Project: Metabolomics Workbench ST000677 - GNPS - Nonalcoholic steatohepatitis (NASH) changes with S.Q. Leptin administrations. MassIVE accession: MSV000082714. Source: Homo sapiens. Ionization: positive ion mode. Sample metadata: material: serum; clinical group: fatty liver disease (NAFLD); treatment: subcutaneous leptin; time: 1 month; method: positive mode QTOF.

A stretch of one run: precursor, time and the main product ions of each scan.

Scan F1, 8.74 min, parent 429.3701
429.3729 100, 165.0892 20, 401.3459 4, 163.1141 4, 177.0933 4, 411.3641 4, 191.1039 3, 205.1213 3, 275.2142 2, 149.0941 2

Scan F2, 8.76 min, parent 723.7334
723.7344 100, 88.1127 16, 663.4514 13, 370.3553 12, 618.6216 12, 369.3523 10, 636.6268 5, 706.5076 3, 688.5721 3, 607.3872 2

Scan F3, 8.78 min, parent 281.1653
151.0271 100, 150.0259 85, 149.0223 57, 281.1649 22, 207.0915 18, 206.0888 8, 205.0869 4, 123.0326 3, 121.0270 3

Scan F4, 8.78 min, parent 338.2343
59.0626 100, 60.0653 21, 60.0821 20, 149.0216 11, 279.1587 8, 256.2545 8, 121.1018 6, 280.0980 5, 321.2243 3, 280.1063 3

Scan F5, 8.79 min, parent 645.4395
645.4459 100, 589.3615 5, 627.6302 4, 533.3269 3, 369.3504 2, 264.2668 2, 262.2582 1, 643.4028 1, 278.2880 1, 265.2757 1

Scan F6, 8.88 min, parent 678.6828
678.6840 100, 660.6548 35, 661.4485 9, 59.0614 6, 293.3058 5, 661.4783 4, 247.2006 3, 643.6459 3, 661.6254 3, 676.4823 3

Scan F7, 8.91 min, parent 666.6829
666.6854 100, 369.3547 14, 648.6577 10, 607.5582 8, 59.0628 8, 631.5641 8, 608.6306 5, 311.2949 5, 621.2897 4, 631.6127 4

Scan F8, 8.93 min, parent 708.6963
708.6961 100, 59.0631 23, 575.5020 13, 435.3466 11, 632.6335 9, 409.3325 8, 411.3466 7, 603.5348 4, 650.6487 2, 706.4456 2

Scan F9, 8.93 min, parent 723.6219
632.6345 100, 723.6269 54, 650.6489 39, 663.4554 39, 706.4955 20, 74.0976 18, 264.2684 16, 607.3970 9, 614.6198 7, 59.0623 4

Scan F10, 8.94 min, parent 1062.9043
672.6285 100, 1062.9069 62, 413.2676 11

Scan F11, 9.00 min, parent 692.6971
414.2681 100, 692.7039 76, 413.2653 66, 301.1407 30, 302.1441 19, 59.0620 6, 657.5799 3

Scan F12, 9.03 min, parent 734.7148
734.7172 100, 601.5135 75, 575.5046 74, 435.3458 69, 437.3650 64, 463.3811 48, 184.0736 46, 461.3676 29, 717.6003 25, 547.4733 20

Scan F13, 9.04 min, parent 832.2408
832.2423 100, 355.0721 18, 281.0506 6, 649.5045 6, 773.5175 5, 429.0914 3, 184.0723 3, 503.1157 3, 341.0132 3, 221.0838 3

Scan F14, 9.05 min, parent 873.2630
873.2667 100, 786.6008 21, 184.0707 5, 59.0619 3, 785.5893 2, 855.7198 2, 870.4729 2, 599.4979 2, 573.4742 1, 837.7313 1

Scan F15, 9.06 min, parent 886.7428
886.7515 100, 589.4823 50, 599.5031 19, 869.7212 10, 851.7166 5, 615.4979 5, 573.4881 5, 591.4963 4, 587.4691 3

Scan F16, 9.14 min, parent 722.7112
722.7136 100, 59.0626 8, 646.6530 3, 705.4877 2, 425.3620 1, 521.4601 1, 449.3625 1, 589.5234 1, 575.5068 1, 720.4233 1

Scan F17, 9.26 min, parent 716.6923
716.6944 100, 59.0627 18, 714.4223 1, 575.5006 1, 578.5098 1

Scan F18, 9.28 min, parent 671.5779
671.5793 100, 369.3519 56, 636.6014 11, 393.2978 5, 303.2321 4, 367.3327 3, 257.2267 3, 636.6338 2, 175.1476 2, 147.1155 2

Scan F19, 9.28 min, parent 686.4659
391.2834 100, 279.1582 32, 149.0227 23, 205.0841 6, 408.3141 5, 167.0314 5, 651.6243 4, 369.3493 3

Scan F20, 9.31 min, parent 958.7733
680.6224 100, 301.1409 25

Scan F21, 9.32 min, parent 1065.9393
391.2837 100, 1065.9424 88, 640.6268 74, 675.6639 37, 149.0219 8, 658.6412 7, 408.3103 6, 279.1604 6, 167.0348 4, 360.3544 4

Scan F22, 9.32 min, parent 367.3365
88.1131 100, 367.3317 79, 89.1159 33, 322.3133 5, 145.1027 4

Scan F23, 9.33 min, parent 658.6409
640.6307 100, 658.6478 88, 360.3518 15, 369.3531 4

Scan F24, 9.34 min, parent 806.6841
806.6834 100, 577.5173 35, 575.5037 28, 495.4425 21, 184.0730 11, 549.4872 11, 603.5411 11, 789.6605 8, 747.4969 7, 702.6030 5

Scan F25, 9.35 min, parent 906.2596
906.2601 100, 429.0877 14, 355.0704 9, 341.0200 3, 281.0508 3, 221.0820 2, 503.1138 1, 415.0359 1, 578.5227 1, 577.1221 1

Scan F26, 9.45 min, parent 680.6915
663.4576 100, 369.3520 93, 680.6899 77, 663.5750 68, 662.6782 62, 607.3903 27, 295.2270 22, 551.3265 20, 495.2645 18, 277.2134 8

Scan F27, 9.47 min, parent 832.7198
523.4695 100, 601.5176 67, 549.4846 34, 815.6774 31, 603.5356 29, 521.4564 27, 773.5103 23, 649.5197 20, 575.5057 12, 184.0714 7

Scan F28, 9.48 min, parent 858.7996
547.4728 100, 549.4877 60, 575.5030 46, 841.6927 41, 573.4885 10, 601.5186 6, 823.6781 5, 599.5061 5, 585.4532 4, 613.4836 4

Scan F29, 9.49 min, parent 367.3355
88.1123 100, 367.3348 54, 89.1158 35, 322.3068 4, 145.1024 4

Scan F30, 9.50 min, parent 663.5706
663.5646 100, 369.3504 88, 607.3909 30, 295.2260 30, 495.2622 25, 551.3284 22, 277.2154 11, 439.2017 9, 161.1336 3

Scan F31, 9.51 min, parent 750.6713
750.6639 100, 549.4836 35, 477.3970 10, 88.1119 10, 479.4109 5, 563.4984 4, 451.3797 4, 505.4205 3, 521.4581 2, 577.5126 2

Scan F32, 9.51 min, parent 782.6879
551.5024 100, 184.0724 85, 723.4944 21, 523.4700 17, 599.5012 9, 780.0624 5, 509.4214 4

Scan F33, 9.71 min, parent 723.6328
723.6237 100, 663.4504 12, 607.3892 4, 706.4863 2, 59.0628 2, 551.3359 2, 706.5248 1, 706.6957 1, 688.6630 1, 632.6163 1

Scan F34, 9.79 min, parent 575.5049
575.5023 100, 280.1617 15, 279.1571 13, 149.0218 9, 205.0859 6, 150.0255 3, 206.0877 3, 239.2347 1, 81.0709 1, 263.2415 1

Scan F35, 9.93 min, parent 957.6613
957.6708 100, 899.7073 53, 875.7119 7, 939.8392 2

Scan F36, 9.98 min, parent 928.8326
928.8271 100, 102.1279 21, 911.7186 1, 925.7773 1, 925.8702 1, 647.4940 1, 601.5067 1

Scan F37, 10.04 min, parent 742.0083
742.0085 100, 577.8486 25, 659.9278 11, 576.8434 1

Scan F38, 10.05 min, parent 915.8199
604.5382 100, 603.5352 54, 898.7600 35, 616.4984 7, 602.5219 4, 88.1125 4, 606.5526 4, 615.4987 3

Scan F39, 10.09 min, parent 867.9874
580.5306 100, 579.5275 97, 578.5211 57, 88.1128 42, 608.5620 20, 577.5234 15, 850.7590 14, 799.6937 13, 552.4919 11, 89.1168 11

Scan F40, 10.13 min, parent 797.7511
523.4634 100, 524.4672 96, 551.4951 74, 552.4986 67, 522.4600 45, 497.4467 40, 525.4777 38, 550.4925 38, 526.4822 35, 580.5316 29

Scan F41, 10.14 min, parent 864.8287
577.5192 100, 551.5033 74, 88.1129 19, 847.7356 15, 579.5385 13, 605.5457 9, 549.4868 7, 591.5034 7, 575.5020 4

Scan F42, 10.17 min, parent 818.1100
184.0714 100, 785.7949 51, 521.4595 50, 577.5266 46, 800.7735 46, 573.4880 34, 545.4451 21, 577.5070 19, 575.5010 19, 185.0745 19

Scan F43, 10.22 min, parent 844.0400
549.4965 100, 575.4936 96, 184.0743 86, 577.5252 60, 573.4858 48, 825.7007 43, 571.4748 36, 577.5353 24, 571.4562 12, 313.2758 9

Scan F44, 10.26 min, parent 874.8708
857.7510 100, 577.5096 89, 576.5059 87, 601.5101 84, 600.5070 80, 575.4988 70, 574.4916 46, 579.5253 39, 578.5220 39, 599.5042 36

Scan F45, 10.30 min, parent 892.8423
577.5168 100, 88.1127 43, 612.6094 19, 605.5529 19, 575.5023 10, 262.2520 8, 264.2680 6, 549.4891 5, 827.6568 5, 619.5369 5

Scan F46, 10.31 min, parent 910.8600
589.5202 100, 892.8480 55, 893.7600 39, 623.5029 24, 613.5189 19, 611.5023 19, 563.5024 15, 625.5188 15, 591.5330 12, 637.5216 9

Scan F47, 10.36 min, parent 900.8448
578.5210 100, 579.5240 96, 883.7656 74, 577.5154 54, 627.5249 52, 601.5106 46, 626.5214 42, 600.5055 37, 603.5260 25, 576.5064 20

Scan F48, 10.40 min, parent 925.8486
604.5395 100, 908.7816 90, 626.5237 85, 603.5367 63, 652.5405 56, 625.5201 47, 578.5236 46, 577.5204 31, 651.5364 25, 628.5397 18

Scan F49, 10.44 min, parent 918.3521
613.8908 100, 918.3513 87, 612.8859 26, 614.8983 26, 611.9103 3

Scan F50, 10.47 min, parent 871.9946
854.7190 100, 599.5040 51, 575.5002 49, 600.5049 35, 575.5190 34, 574.5162 32, 573.4825 31, 857.7433 28, 784.5707 27, 264.2561 24

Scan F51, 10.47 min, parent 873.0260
575.5012 100, 599.5021 67, 855.7369 38, 573.4874 27, 601.5182 21, 577.5178 19, 551.5060 9, 837.7275 3

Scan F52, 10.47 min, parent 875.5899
602.5212 100, 601.5175 93, 578.5201 88, 576.5052 88, 577.5167 87, 575.5021 86, 858.7614 50, 604.5354 26, 603.5354 14, 840.7520 10

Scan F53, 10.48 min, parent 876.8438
603.5251 100, 577.5106 98, 602.5220 92, 576.5062 87, 578.5209 85, 579.5242 83, 575.5020 42, 859.7662 42, 601.5190 35, 605.5400 17

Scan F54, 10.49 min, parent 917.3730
612.8853 100, 613.8923 65, 611.8787 12, 614.8943 7

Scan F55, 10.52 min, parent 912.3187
912.3171 100, 894.8638 97, 591.5334 91, 625.5195 24, 895.7753 23, 608.8615 20, 613.5193 18, 609.8643 17, 610.8729 14, 607.8524 13

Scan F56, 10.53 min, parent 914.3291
914.3291 100, 615.5353 31, 610.8760 25, 895.8683 24, 601.5212 23, 617.5530 22, 609.8672 18, 611.8801 17, 592.5389 16, 897.7870 12

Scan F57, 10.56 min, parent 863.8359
590.5237 100, 564.5066 84, 578.5234 58, 576.5081 56, 566.5219 54, 589.5186 47, 563.5024 47, 565.5182 29, 575.5031 28, 577.5164 27

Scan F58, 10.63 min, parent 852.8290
579.5264 100, 578.5236 88, 552.5082 56, 553.5112 55, 577.5207 27, 551.5031 23, 550.4901 5, 581.5385 4, 580.5386 3, 835.7687 3

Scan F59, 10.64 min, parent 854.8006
854.7959 100, 580.5307 24, 579.5255 19, 581.5316 16, 554.5137 13, 553.5099 11, 555.5148 7, 578.5256 6, 552.5092 5, 551.5031 2

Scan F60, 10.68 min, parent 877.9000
578.5203 100, 604.5370 90, 577.5173 74, 603.5336 61, 576.5063 42, 580.5367 40, 575.5032 24, 579.5334 24, 860.7794 11, 606.5521 9

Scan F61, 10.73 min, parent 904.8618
605.5428 100, 604.5388 82, 603.5292 67, 607.5574 42, 602.5227 40, 606.5541 36, 887.8035 19, 631.5610 15, 601.5192 12, 630.5524 9

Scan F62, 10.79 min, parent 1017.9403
1017.9376 100, 369.3535 27, 959.8088 11, 883.7798 3, 957.7460 3, 957.7209 2, 649.5922 1, 957.6765 1, 647.5723 1, 935.7768 1

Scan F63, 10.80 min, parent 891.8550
592.5383 100, 604.5373 57, 591.5333 56, 618.5530 37, 578.5209 28, 590.5204 25, 603.5336 24, 594.5545 17, 617.5543 15, 577.5162 14

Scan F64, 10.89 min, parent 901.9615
602.5192 100, 604.5414 63, 601.5218 51, 884.7762 32, 603.5361 28, 600.5098 9, 578.5120 6, 884.8805 5, 627.5298 5, 628.5504 5

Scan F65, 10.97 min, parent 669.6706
370.3550 100, 369.3513 74

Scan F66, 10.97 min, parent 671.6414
371.3578 100, 370.3535 80, 671.6401 53, 372.3618 40, 369.3533 22

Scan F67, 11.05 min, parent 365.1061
320.2895 100, 304.9249 30, 149.0308 23, 330.2703 23, 88.1113 22, 320.3077 15, 279.1497 14, 174.1267 11, 330.2595 8, 133.1070 5

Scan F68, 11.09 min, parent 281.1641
151.0282 100, 150.0262 73, 149.0224 57, 281.1631 25, 207.0899 18, 206.0885 6, 205.0845 3

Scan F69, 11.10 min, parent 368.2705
88.1132 100, 368.2652 56, 89.1161 47, 90.1220 10, 199.9729 4, 323.3093 4, 102.0955 3

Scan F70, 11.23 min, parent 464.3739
464.3699 100, 74.0977 55, 343.0100 12, 447.1061 6, 431.0904 5, 447.1277 4, 88.1112 4, 307.2032 3, 223.0614 3, 301.1441 2

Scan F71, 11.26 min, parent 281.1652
151.0281 100, 150.0261 84, 149.0225 56, 281.1651 25, 207.0916 20, 206.0907 7, 121.0275 5, 205.0860 5, 123.0328 3, 122.0305 3

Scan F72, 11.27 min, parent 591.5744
591.5734 100, 574.4061 4, 291.2170 3, 447.2451 1, 183.2063 1, 57.0722 1, 85.1080 1, 89.0567 1

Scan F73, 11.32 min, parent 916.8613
619.6039 100, 643.6014 74, 617.5833 63, 899.8436 41, 645.6179 35, 601.5187 14, 621.6119 12, 603.5371 7, 671.6379 6, 369.3570 6

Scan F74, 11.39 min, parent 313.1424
149.0229 100, 91.0554 71, 313.1442 57, 205.0861 29, 269.0331 8, 105.0279 4, 239.0811 3

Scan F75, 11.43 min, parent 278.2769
149.0229 100, 158.0131 34, 205.0853 23, 98.9754 14, 218.0708 4, 121.0259 3

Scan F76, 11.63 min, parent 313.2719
149.0226 100, 91.0549 72, 205.0881 26, 269.0412 14, 313.2686 10, 296.1932 8, 239.0659 5, 121.0282 5, 263.2365 4, 252.9472 4

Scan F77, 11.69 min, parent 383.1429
301.1411 100, 383.1461 10

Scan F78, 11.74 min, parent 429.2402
429.2429 100, 165.0914 43, 163.1106 8, 205.1212 5, 371.1584 4, 177.0921 4, 383.3279 4, 149.0951 4, 219.1361 4, 411.3661 4

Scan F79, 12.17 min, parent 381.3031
102.1278 100, 103.1306 43, 60.0827 3

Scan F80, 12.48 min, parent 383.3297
301.1410 100, 383.3295 69
